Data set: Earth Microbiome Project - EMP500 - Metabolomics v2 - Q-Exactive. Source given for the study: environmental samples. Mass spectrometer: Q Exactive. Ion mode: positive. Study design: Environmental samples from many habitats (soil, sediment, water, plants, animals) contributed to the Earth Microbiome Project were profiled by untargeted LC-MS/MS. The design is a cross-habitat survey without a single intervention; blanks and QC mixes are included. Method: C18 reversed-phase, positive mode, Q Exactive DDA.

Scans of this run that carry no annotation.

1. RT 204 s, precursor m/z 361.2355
(361.2350, 100.0); (204.0633, 19.5); (273.1238, 13.3); (75.9163, 4.6); (117.9748, 4.5)

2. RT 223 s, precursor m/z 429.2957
(411.2901, 100.0); (393.2780, 70.0); (149.0958, 50.6); (123.0803, 46.9); (163.0384, 44.2); (159.1164, 43.6); (121.1009, 37.8); (253.1929, 34.0); (135.8561, 29.8); (55.0547, 29.4)

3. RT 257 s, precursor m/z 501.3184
(501.3245, 100.0); (162.1123, 15.7); (84.0809, 14.3); (297.1433, 10.4); (398.0499, 7.7); (371.0845, 6.6); (81.0702, 6.5); (111.0808, 6.2); (107.0859, 6.1); (159.1167, 5.8); (151.8960, 5.7); (127.0356, 5.6); (57.0278, 5.0)

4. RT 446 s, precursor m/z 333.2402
(333.2409, 100.0); (121.1014, 10.6); (69.0702, 6.5); (81.0701, 6.4); (107.0858, 5.6); (95.0855, 5.3); (195.8680, 4.8); (80.9869, 4.3); (147.1163, 4.3)

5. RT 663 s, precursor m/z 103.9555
(62.9295, 100.0); (78.3904, 3.3); (67.1631, 3.2); (55.5341, 3.2); (83.7641, 3.2); (65.4278, 3.1); (51.6082, 2.7)

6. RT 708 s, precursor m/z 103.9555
(62.9295, 100.0); (60.0812, 4.5); (103.9556, 1.5)

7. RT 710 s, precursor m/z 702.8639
(226.9516, 100.0); (158.9641, 59.1); (90.9767, 47.2); (362.9273, 11.7); (471.1464, 2.8); (294.9390, 2.5); (320.3513, 2.1); (308.7133, 2.1); (267.2384, 2.1); (143.8477, 2.1); (99.0340, 2.0); (475.1341, 2.0); (434.0706, 2.0); (66.0162, 1.9); (61.9926, 1.7)

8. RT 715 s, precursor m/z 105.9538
(97.0077, 100.0); (64.9277, 77.5); (78.9972, 14.6); (99.0032, 10.2); (60.9869, 5.9); (100.9991, 1.9); (105.9538, 1.3)

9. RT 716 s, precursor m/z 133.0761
(89.0021, 100.0); (98.0073, 55.5); (117.9596, 17.6); (90.0008, 16.7); (99.0059, 8.6); (64.9277, 7.0); (133.0761, 6.8); (123.9645, 6.1); (63.9279, 4.1); (122.9639, 4.0); (118.9678, 3.9); (101.0113, 3.9); (92.9002, 3.5); (107.0125, 2.9); (119.9573, 2.5); (79.9967, 2.5); (115.9642, 2.2); (92.9043, 2.2); (112.0180, 2.0); (62.9295, 1.6); (91.9037, 1.6); (74.9379, 1.5)

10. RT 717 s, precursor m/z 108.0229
(85.0070, 100.0); (67.9352, 46.2); (86.0065, 16.4); (94.0122, 13.3); (70.9421, 6.9); (68.9430, 5.2); (88.9525, 4.2); (76.0018, 3.2); (51.9405, 2.5); (85.9455, 2.4); (66.9486, 2.1); (77.0013, 1.9); (72.9374, 1.9); (95.0117, 1.8); (81.0450, 1.8); (103.9561, 1.7); (93.0573, 1.5); (90.9478, 1.3); (97.0089, 1.1)

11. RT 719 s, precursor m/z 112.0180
(70.9421, 100.0); (88.9525, 57.3); (89.0021, 52.5); (98.0073, 28.4); (106.9630, 14.7); (88.0043, 6.9); (71.9406, 6.5); (97.0095, 2.9); (107.0126, 1.6); (79.9967, 1.5); (89.9510, 1.3); (72.9375, 1.1); (59.9308, 1.1)

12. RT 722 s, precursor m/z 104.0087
(97.0077, 100.0); (62.9295, 43.7); (78.9973, 15.8); (99.0033, 7.3); (60.9869, 5.4); (58.0656, 2.4); (60.9582, 1.2)

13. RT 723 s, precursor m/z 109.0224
(67.9352, 100.0); (87.0041, 86.6); (86.0065, 62.6); (72.9374, 12.4); (96.0094, 9.6); (90.9478, 9.6); (77.9990, 9.2); (77.0013, 7.2); (95.0117, 6.5); (68.9430, 5.9); (85.9456, 5.1); (103.9560, 3.0); (68.9354, 2.2); (70.9421, 1.9); (51.9406, 1.8); (74.9978, 1.7); (88.9525, 1.2)

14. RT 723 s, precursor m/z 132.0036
(72.9374, 100.0); (122.0193, 81.2); (113.9637, 63.7); (90.9477, 56.6); (99.0033, 43.8); (88.0043, 41.7); (62.9295, 32.1); (90.9033, 32.0); (121.9662, 30.1); (97.0093, 29.4); (89.0020, 19.5); (108.9583, 17.6); (98.0073, 10.0); (115.9641, 8.4); (73.0287, 5.0); (108.9138, 3.6); (104.0087, 2.9); (117.9595, 2.9); (80.9929, 2.2); (132.0036, 2.1); (103.9557, 2.0); (100.0242, 1.9)

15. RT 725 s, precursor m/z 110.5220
(87.0041, 100.0); (77.9989, 15.6); (88.0042, 7.5); (96.0093, 6.9); (72.9374, 4.9); (90.9477, 4.3); (97.0095, 2.9); (108.9583, 1.9); (68.9353, 1.6); (68.9430, 1.2)

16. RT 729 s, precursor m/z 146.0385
(122.0193, 100.0); (123.0228, 72.3); (123.9644, 62.4); (124.0150, 44.7); (121.9661, 24.8); (122.9709, 18.6); (118.9672, 13.7); (97.0077, 13.1); (64.9276, 10.8); (142.0257, 9.4); (105.9538, 8.8); (62.9296, 8.0); (119.9759, 4.5); (78.9973, 4.1); (55.9348, 3.7); (118.0652, 3.6); (113.9862, 3.4); (104.0084, 3.4); (90.9475, 3.2); (104.9080, 3.1); (56.9910, 3.1); (86.9167, 2.8)

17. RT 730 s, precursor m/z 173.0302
(150.0143, 100.0); (122.0193, 67.0); (149.9409, 16.5); (132.0036, 14.1); (99.0033, 12.0); (131.9749, 5.2); (90.9033, 4.6); (131.9298, 4.5); (167.9509, 3.0); (113.9637, 1.9); (120.8902, 1.5)

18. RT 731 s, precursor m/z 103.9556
(97.0077, 100.0); (78.9972, 14.0); (62.9295, 13.6); (99.0033, 7.3); (60.9869, 5.0); (58.0656, 2.7)

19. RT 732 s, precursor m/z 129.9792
(87.0042, 100.0); (97.0077, 41.4); (113.9638, 26.7); (88.9526, 21.2); (96.0095, 12.8); (70.9422, 10.7); (120.0238, 10.4); (77.9991, 9.9); (111.9682, 8.0); (106.9629, 5.8); (86.0066, 5.5); (78.9972, 5.4); (129.9788, 4.8); (107.9504, 2.9); (84.0811, 2.8); (125.9613, 2.8); (71.9295, 2.1); (118.9675, 2.1); (84.0445, 1.4); (124.9733, 1.4); (85.9510, 1.0); (88.9081, 1.0)

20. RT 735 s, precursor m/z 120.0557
(97.0077, 100.0); (120.0557, 98.9); (78.9308, 27.5); (78.9972, 15.6); (70.9422, 15.5); (96.9412, 12.4); (102.0132, 11.9); (102.0915, 7.8); (114.9712, 5.4); (60.9869, 4.7); (88.9526, 4.3)
